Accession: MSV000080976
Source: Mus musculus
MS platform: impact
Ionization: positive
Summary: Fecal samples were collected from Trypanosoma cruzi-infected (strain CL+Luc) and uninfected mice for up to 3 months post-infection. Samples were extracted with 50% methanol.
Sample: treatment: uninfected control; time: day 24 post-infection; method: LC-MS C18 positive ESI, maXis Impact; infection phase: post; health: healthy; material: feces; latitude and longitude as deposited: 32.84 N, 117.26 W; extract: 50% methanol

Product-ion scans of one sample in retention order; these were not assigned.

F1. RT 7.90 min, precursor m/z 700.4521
99.085; 156 / 108.091; 195 / 117.096; 740
131.075; 296 / 157.110; 179 / 175.137; 387
186.130; 230 / 313.199; 150 / 389.257; 184
507.281; 170 / 623.361; 193 / 671.445; 193
681.406; 261 / 700.452; 10000

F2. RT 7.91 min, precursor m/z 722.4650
117.096; 624 / 175.138; 607 / 233.177; 307
313.203; 223 / 319.135; 257 / 377.181; 188
389.256; 215 / 435.222; 198 / 447.291; 212
551.303; 266 / 609.344; 261 / 667.399; 264
693.465; 223 / 722.465; 10000

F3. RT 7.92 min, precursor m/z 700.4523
117.096; 578 / 131.075; 169 / 157.108; 180
175.136; 393 / 233.178; 273 / 313.204; 177
331.215; 150 / 333.159; 184 / 389.259; 234
447.300; 174 / 507.278; 149 / 623.366; 160
681.404; 227 / 700.452; 10000

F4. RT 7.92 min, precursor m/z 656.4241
108.090; 191 / 117.095; 287 / 157.106; 157
175.136; 341 / 313.199; 126 / 477.271; 157
593.352; 120 / 596.069; 148 / 620.420; 333
620.920; 143 / 627.427; 122 / 651.394; 222
654.422; 144 / 656.425; 10000

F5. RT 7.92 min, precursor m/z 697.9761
117.096; 4133 / 157.124; 1776 / 175.136; 3142
233.178; 2603 / 255.159; 1865 / 333.160; 1653
389.253; 1661 / 391.196; 1677 / 623.369; 1686
671.451; 1752 / 693.960; 1816 / 694.462; 10000
694.968; 3379 / 695.457; 2054

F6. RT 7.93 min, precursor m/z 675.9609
103.043; 3079 / 117.096; 7847 / 163.102; 2646
175.137; 10000 / 233.178; 4678 / 331.214; 3064
347.169; 2690 / 405.213; 4006 / 463.253; 2720
579.337; 2734 / 642.421; 3677 / 649.434; 2585
672.453; 6143 / 672.948; 3633

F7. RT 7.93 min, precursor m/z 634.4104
87.048; 270 / 103.044; 219 / 117.095; 621
131.076; 464 / 175.138; 322 / 337.239; 200
353.231; 422 / 577.056; 248 / 598.404; 1138
598.904; 621 / 631.413; 269 / 631.460; 809
632.457; 462 / 634.412; 10000

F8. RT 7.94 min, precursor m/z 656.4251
103.043; 203 / 117.096; 317 / 157.127; 118
175.137; 367 / 371.242; 117 / 389.252; 112
419.227; 192 / 535.312; 178 / 593.353; 231
620.412; 120 / 627.418; 163 / 627.928; 187
651.391; 135 / 656.424; 10000

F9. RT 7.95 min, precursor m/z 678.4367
103.045; 138 / 117.096; 738 / 175.137; 288
233.178; 171 / 313.200; 130 / 347.169; 236
389.252; 146 / 405.211; 186 / 447.291; 209
521.294; 191 / 637.380; 256 / 649.437; 175
649.934; 172 / 678.439; 10000

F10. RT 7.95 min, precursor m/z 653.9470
117.096; 10000 / 131.075; 2749 / 157.127; 3958
175.138; 7622 / 233.179; 5942 / 313.201; 2888
361.186; 4109 / 419.227; 3613 / 477.271; 4045
627.419; 2864 / 627.920; 3411 / 650.437; 5088
650.948; 3193 / 651.397; 4058

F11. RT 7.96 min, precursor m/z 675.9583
103.044; 3567 / 117.096; 8130 / 131.075; 2578
175.139; 7295 / 233.177; 3406 / 313.201; 2299
389.253; 2502 / 405.210; 2556 / 463.256; 3276
637.379; 2620 / 649.438; 2910 / 672.452; 10000
672.952; 3770 / 673.438; 3093

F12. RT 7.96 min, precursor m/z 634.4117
117.096; 564 / 175.137; 354 / 233.176; 150
313.200; 154 / 375.201; 140 / 389.252; 163
433.241; 183 / 549.329; 269 / 598.399; 186
605.409; 174 / 605.914; 138 / 631.448; 264
632.459; 293 / 634.411; 10000

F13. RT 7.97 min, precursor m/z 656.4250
99.086; 131 / 103.045; 175 / 117.096; 320
157.126; 133 / 175.136; 253 / 233.179; 171
419.230; 234 / 477.268; 233 / 535.311; 166
593.351; 170 / 627.422; 220 / 627.922; 163
651.394; 186 / 656.424; 10000

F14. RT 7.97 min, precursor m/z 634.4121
103.044; 154 / 117.096; 384 / 175.138; 197
233.180; 215 / 313.199; 147 / 389.254; 168
433.244; 157 / 491.281; 182 / 549.327; 144
605.409; 208 / 605.905; 126 / 607.373; 187
631.456; 251 / 634.411; 10000

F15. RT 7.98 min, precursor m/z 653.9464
103.044; 3701 / 117.095; 10000 / 175.138; 5610
233.177; 3220 / 361.188; 2747 / 419.227; 3813
477.271; 2546 / 535.314; 2773 / 593.350; 3149
627.421; 3289 / 627.924; 2896 / 650.438; 4619
650.939; 3342 / 651.395; 3430

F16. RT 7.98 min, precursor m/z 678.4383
99.085; 244 / 103.045; 206 / 117.096; 520
131.074; 182 / 157.108; 223 / 175.137; 562
233.179; 264 / 313.201; 172 / 389.250; 175
405.212; 278 / 579.340; 223 / 637.377; 175
675.446; 193 / 678.438; 10000

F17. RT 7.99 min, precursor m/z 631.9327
103.044; 4771 / 117.096; 10000 / 157.126; 5410
175.139; 7563 / 233.178; 5278 / 313.203; 5132
375.200; 6406 / 433.243; 6064 / 491.286; 7466
549.328; 6274 / 605.406; 5640 / 605.910; 5605
607.370; 4314 / 629.431; 5654

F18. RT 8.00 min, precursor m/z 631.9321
99.087; 2590 / 115.081; 3748 / 117.096; 10000
175.136; 5601 / 233.180; 4282 / 331.211; 2815
375.201; 3928 / 389.256; 3137 / 433.246; 3909
491.287; 2922 / 549.329; 3030 / 605.408; 5366
607.368; 3030 / 628.421; 3147

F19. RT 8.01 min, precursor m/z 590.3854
117.096; 452 / 131.074; 875 / 175.141; 355
313.203; 301 / 331.209; 222 / 389.246; 243
429.277; 235 / 505.333; 214 / 554.300; 284
554.373; 5249 / 554.879; 2695 / 555.377; 887
555.884; 253 / 590.385; 10000

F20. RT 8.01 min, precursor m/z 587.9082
117.095; 1127 / 131.076; 2808 / 133.090; 657
134.095; 583 / 175.138; 1422 / 331.210; 804
389.253; 814 / 447.285; 838 / 554.374; 10000
554.873; 4736 / 555.380; 1726 / 563.371; 593
584.384; 1069 / 584.887; 706

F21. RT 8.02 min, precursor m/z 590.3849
117.095; 591 / 131.074; 1108 / 157.107; 235
389.258; 205 / 447.295; 372 / 505.333; 195
532.688; 317 / 533.019; 428 / 533.353; 201
554.373; 4121 / 554.874; 2832 / 555.382; 766
587.375; 310 / 590.385; 10000

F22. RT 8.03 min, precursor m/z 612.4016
115.080; 216 / 117.059; 225 / 117.095; 514
131.075; 210 / 175.137; 294 / 279.232; 174
313.201; 216 / 505.307; 175 / 552.039; 202
576.383; 387 / 583.395; 185 / 583.904; 331
584.399; 277 / 612.398; 10000

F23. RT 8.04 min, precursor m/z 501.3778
197.085; 246 / 499.288; 255 / 499.337; 2229
499.378; 2164 / 501.379; 10000

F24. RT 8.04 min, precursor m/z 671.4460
89.065; 448 / 117.096; 941 / 131.074; 1450
157.107; 432 / 175.137; 362 / 233.174; 380
615.411; 359 / 634.408; 1304 / 634.918; 396
635.427; 472 / 667.936; 515 / 668.423; 573
669.411; 509 / 671.445; 10000

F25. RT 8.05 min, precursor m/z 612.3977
117.060; 191 / 117.095; 341 / 175.138; 348
233.177; 177 / 331.175; 175 / 389.214; 239
447.286; 187 / 505.300; 233 / 563.337; 190
576.385; 152 / 583.397; 313 / 583.892; 266
584.401; 168 / 612.398; 10000

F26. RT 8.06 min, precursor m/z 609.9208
87.049; 3044 / 117.060; 3262 / 117.095; 10000
157.123; 3279 / 175.136; 5942 / 233.176; 3098
389.218; 4185 / 389.253; 3025 / 447.253; 3533
505.319; 3877 / 563.338; 3677 / 583.392; 8462
583.895; 4673 / 606.410; 3369

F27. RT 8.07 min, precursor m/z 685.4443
103.044; 403 / 103.082; 370 / 115.081; 362
117.095; 717 / 131.074; 1195 / 132.080; 407
175.139; 598 / 371.257; 388 / 649.431; 2021
649.940; 1364 / 650.432; 612 / 682.443; 463
683.451; 1490 / 685.443; 10000

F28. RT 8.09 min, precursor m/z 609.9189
117.060; 4062 / 117.096; 9399 / 131.075; 3328
175.138; 5396 / 325.213; 10000 / 326.213; 4739
389.207; 3887 / 389.258; 3850 / 447.257; 6152
505.299; 4333 / 563.347; 4951 / 583.397; 8608
583.900; 6714 / 606.407; 4565

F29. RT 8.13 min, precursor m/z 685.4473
103.045; 237 / 115.080; 220 / 117.095; 558
175.135; 472 / 233.179; 177 / 313.204; 172
389.254; 266 / 419.229; 186 / 477.271; 208
535.307; 257 / 593.353; 229 / 651.393; 289
656.442; 207 / 685.444; 10000

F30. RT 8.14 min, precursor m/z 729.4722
87.049; 221 / 103.045; 244 / 117.096; 691
157.107; 330 / 175.136; 505 / 233.177; 272
371.246; 215 / 389.255; 225 / 447.295; 206
449.242; 251 / 505.332; 241 / 565.326; 245
681.404; 255 / 729.471; 10000
